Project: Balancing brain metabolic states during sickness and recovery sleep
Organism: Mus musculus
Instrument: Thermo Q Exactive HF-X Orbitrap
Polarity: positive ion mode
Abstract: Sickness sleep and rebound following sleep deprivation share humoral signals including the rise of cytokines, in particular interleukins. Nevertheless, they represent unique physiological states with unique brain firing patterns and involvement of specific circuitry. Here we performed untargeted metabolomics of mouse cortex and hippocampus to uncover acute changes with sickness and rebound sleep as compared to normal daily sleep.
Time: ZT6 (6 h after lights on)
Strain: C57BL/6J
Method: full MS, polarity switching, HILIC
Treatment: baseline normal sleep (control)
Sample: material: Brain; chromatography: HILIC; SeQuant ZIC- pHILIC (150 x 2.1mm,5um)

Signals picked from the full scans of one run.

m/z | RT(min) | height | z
139.027 | 8.64 | 4.8e5 | -
136.062 | 8.66 | 3.2e5 | -
330.073 | 8.70 | 2.4e5 | -
122.084 | 8.71 | 2.6e5 | -
132.089 | 8.71 | 2.2e5 | -
135.089 | 8.71 | 1.4e5 | -
90.055 | 8.73 | 5.5e5 | -
332.193 | 8.73 | 2.2e5 | -
270.026 | 8.73 | 2.0e5 | -
204.159 | 8.73 | 1.3e5 | -
212.071 | 8.75 | 5.4e5 | -
93.059 | 8.75 | 4.2e5 | -
436.178 | 8.75 | 1.7e5 | -
104.062 | 8.75 | 1.6e5 | -
426.047 | 8.75 | 1.2e5 | -
135.101 | 8.77 | 3.0e6 | -
348.070 | 8.77 | 8.1e5 | 1
133.074 | 8.77 | 3.8e5 | -
94.069 | 8.77 | 2.2e5 | -
592.454 | 8.77 | 1.5e5 | -
94.056 | 8.77 | 1.3e5 | -
132.089 | 8.79 | 3.4e5 | -
141.091 | 8.81 | 2.9e5 | -
127.112 | 8.83 | 5.6e5 | -
313.983 | 8.83 | 4.1e5 | -
129.066 | 8.83 | 2.7e5 | -
396.915 | 8.83 | 2.2e5 | -
212.069 | 8.85 | 4.7e5 | -
125.090 | 8.85 | 2.4e5 | -
346.009 | 8.85 | 1.5e5 | -
86.060 | 8.87 | 1.2e6 | -
365.105 | 8.87 | 6.9e5 | 1
391.960 | 8.87 | 4.6e5 | 1
201.196 | 8.87 | 2.6e5 | -
165.084 | 8.89 | 3.4e5 | -
178.986 | 8.89 | 1.6e5 | -
165.085 | 8.90 | 3.7e5 | -
89.068 | 8.90 | 3.2e5 | -
165.082 | 8.90 | 1.3e5 | -
104.079 | 8.90 | 1.3e5 | -
130.050 | 8.92 | 2.6e6 | -
164.091 | 8.92 | 1.0e6 | -
212.090 | 8.92 | 5.4e5 | -
116.143 | 8.92 | 3.9e5 | -
167.092 | 8.92 | 2.3e5 | -
102.071 | 8.92 | 2.3e5 | -
110.071 | 8.92 | 1.4e5 | -
164.085 | 8.94 | 2.4e6 | -
125.071 | 8.94 | 2.2e6 | -
86.060 | 8.94 | 1.0e6 | -
84.044 | 8.94 | 6.7e5 | -
165.104 | 8.94 | 4.0e5 | -
251.046 | 8.94 | 2.8e5 | -
160.967 | 8.96 | 3.1e5 | -
238.944 | 8.96 | 1.3e5 | -
135.101 | 8.98 | 3.1e6 | -
156.077 | 8.98 | 4.6e5 | -
100.055 | 8.98 | 2.2e5 | -
171.076 | 9.00 | 1.9e5 | -
117.082 | 9.00 | 1.5e5 | -
219.994 | 9.00 | 1.3e5 | -
165.106 | 9.02 | 3.6e5 | -
262.034 | 9.02 | 1.5e5 | -
236.222 | 9.02 | 1.2e5 | -
107.065 | 9.04 | 2.1e6 | -
84.044 | 9.04 | 1.0e6 | -
102.055 | 9.04 | 2.6e5 | -
117.076 | 9.06 | 2.5e5 | -
232.051 | 9.06 | 1.9e5 | -
265.023 | 9.07 | 5.2e5 | -
177.090 | 9.07 | 3.6e5 | -
185.117 | 9.07 | 1.8e5 | -
146.092 | 9.07 | 1.7e5 | -
198.038 | 9.07 | 1.5e5 | -
176.056 | 9.09 | 3.6e5 | -
135.060 | 9.09 | 3.4e5 | 1
165.093 | 9.09 | 3.0e5 | -
88.051 | 9.09 | 2.2e5 | -
365.162 | 9.09 | 1.7e5 | -
138.112 | 9.09 | 1.4e5 | -
287.005 | 9.09 | 1.2e5 | -
235.169 | 9.11 | 1.6e5 | -
154.078 | 9.13 | 6.0e5 | -
182.190 | 9.13 | 2.1e5 | -
212.099 | 9.15 | 1.4e6 | -
165.091 | 9.15 | 5.5e5 | -
498.138 | 9.15 | 3.3e5 | -
264.940 | 9.15 | 2.9e5 | -
342.917 | 9.15 | 2.6e5 | -
158.149 | 9.15 | 1.4e5 | -
137.025 | 9.15 | 1.4e5 | -
350.893 | 9.15 | 1.2e5 | -
176.971 | 9.19 | 3.1e6 | -
86.060 | 9.19 | 1.4e6 | -
180.068 | 9.19 | 9.3e5 | -
111.117 | 9.19 | 5.0e5 | -
87.044 | 9.19 | 3.6e5 | -
238.944 | 9.19 | 3.3e5 | -
212.104 | 9.19 | 2.5e5 | -
186.963 | 9.19 | 2.4e5 | -
302.989 | 9.19 | 1.8e5 | -
327.061 | 9.19 | 1.3e5 | -
392.882 | 9.21 | 2.9e5 | -
311.018 | 9.21 | 1.9e5 | -
388.878 | 9.21 | 1.6e5 | -
448.134 | 9.21 | 1.6e5 | -
201.993 | 9.21 | 1.5e5 | -
161.966 | 9.21 | 1.4e5 | -
135.101 | 9.22 | 3.1e6 | -
125.071 | 9.22 | 2.4e6 | -
132.102 | 9.22 | 2.2e6 | -
102.128 | 9.22 | 1.7e6 | -
88.112 | 9.22 | 1.2e6 | -
83.060 | 9.22 | 1.2e6 | -
212.120 | 9.22 | 6.8e5 | 1
456.854 | 9.22 | 4.9e5 | -
362.098 | 9.22 | 3.3e5 | -
156.138 | 9.22 | 2.6e5 | -
147.113 | 9.22 | 2.6e5 | -
328.045 | 9.22 | 1.9e5 | -
452.849 | 9.22 | 1.8e5 | -
310.034 | 9.22 | 1.5e5 | -
388.868 | 9.22 | 1.4e5 | -
212.077 | 9.22 | 1.3e5 | -
160.966 | 9.24 | 3.0e6 | -
224.938 | 9.24 | 2.1e6 | -
184.073 | 9.24 | 1.7e6 | -
284.904 | 9.24 | 1.0e6 | -
212.090 | 9.24 | 7.1e5 | -
212.071 | 9.24 | 6.5e5 | -
177.993 | 9.24 | 5.9e5 | -
348.876 | 9.24 | 5.1e5 | -
360.149 | 9.24 | 4.7e5 | 1
288.909 | 9.24 | 3.8e5 | -
396.887 | 9.24 | 3.7e5 | -
300.909 | 9.24 | 3.5e5 | -
206.927 | 9.24 | 3.2e5 | -
328.911 | 9.24 | 3.2e5 | -
301.931 | 9.24 | 2.8e5 | -
250.934 | 9.24 | 2.6e5 | -
317.936 | 9.24 | 2.5e5 | -
310.891 | 9.24 | 2.2e5 | -
520.825 | 9.24 | 2.0e5 | -
516.821 | 9.24 | 1.8e5 | -
365.902 | 9.24 | 1.8e5 | -
314.905 | 9.24 | 1.8e5 | -
85.065 | 9.24 | 1.7e5 | -
362.881 | 9.24 | 1.7e5 | -
455.857 | 9.24 | 1.7e5 | -
127.039 | 9.24 | 1.6e5 | -
228.232 | 9.24 | 1.3e5 | -
345.071 | 9.26 | 1.6e6 | 1
212.089 | 9.26 | 7.5e5 | -
123.117 | 9.26 | 5.3e5 | -
220.933 | 9.26 | 3.1e5 | -
158.150 | 9.26 | 3.1e5 | -
241.964 | 9.26 | 3.0e5 | -
212.122 | 9.26 | 2.7e5 | -
426.853 | 9.26 | 1.7e5 | -
408.842 | 9.26 | 1.4e5 | -
408.887 | 9.26 | 1.4e5 | -
82.989 | 9.26 | 1.2e5 | -
91.049 | 9.28 | 1.6e6 | -
180.074 | 9.28 | 1.7e5 | -
370.858 | 9.28 | 1.7e5 | -
159.151 | 9.28 | 1.6e5 | -
310.901 | 9.28 | 1.2e5 | -
246.920 | 9.30 | 8.0e5 | -
161.055 | 9.30 | 2.3e5 | -
102.037 | 9.30 | 2.1e5 | -
362.986 | 9.30 | 1.9e5 | -
217.180 | 9.30 | 1.8e5 | -
182.949 | 9.30 | 1.8e5 | -
324.897 | 9.30 | 1.5e5 | -
135.117 | 9.30 | 1.2e5 | -
91.049 | 9.32 | 2.1e6 | -
176.055 | 9.32 | 2.0e6 | 1
179.065 | 9.32 | 1.3e6 | -
120.048 | 9.32 | 4.4e5 | -
158.045 | 9.32 | 2.8e5 | -
137.055 | 9.32 | 2.5e5 | -
158.171 | 9.32 | 2.3e5 | -
331.002 | 9.32 | 2.0e5 | -
126.953 | 9.32 | 1.9e5 | -
153.131 | 9.32 | 1.4e5 | -
69.070 | 9.32 | 1.3e5 | -
268.902 | 9.32 | 1.3e5 | -
293.097 | 9.32 | 1.3e5 | -
452.172 | 9.32 | 1.3e5 | -
133.060 | 9.34 | 3.6e5 | -
283.132 | 9.34 | 3.3e5 | -
258.104 | 9.34 | 3.2e5 | -
322.891 | 9.34 | 2.4e5 | -
181.066 | 9.34 | 1.8e5 | -
141.059 | 9.34 | 1.8e5 | -
92.046 | 9.36 | 1.9e6 | -
202.051 | 9.36 | 1.4e6 | -
134.045 | 9.36 | 9.4e5 | -
289.118 | 9.36 | 8.2e5 | -
138.052 | 9.36 | 6.2e5 | -
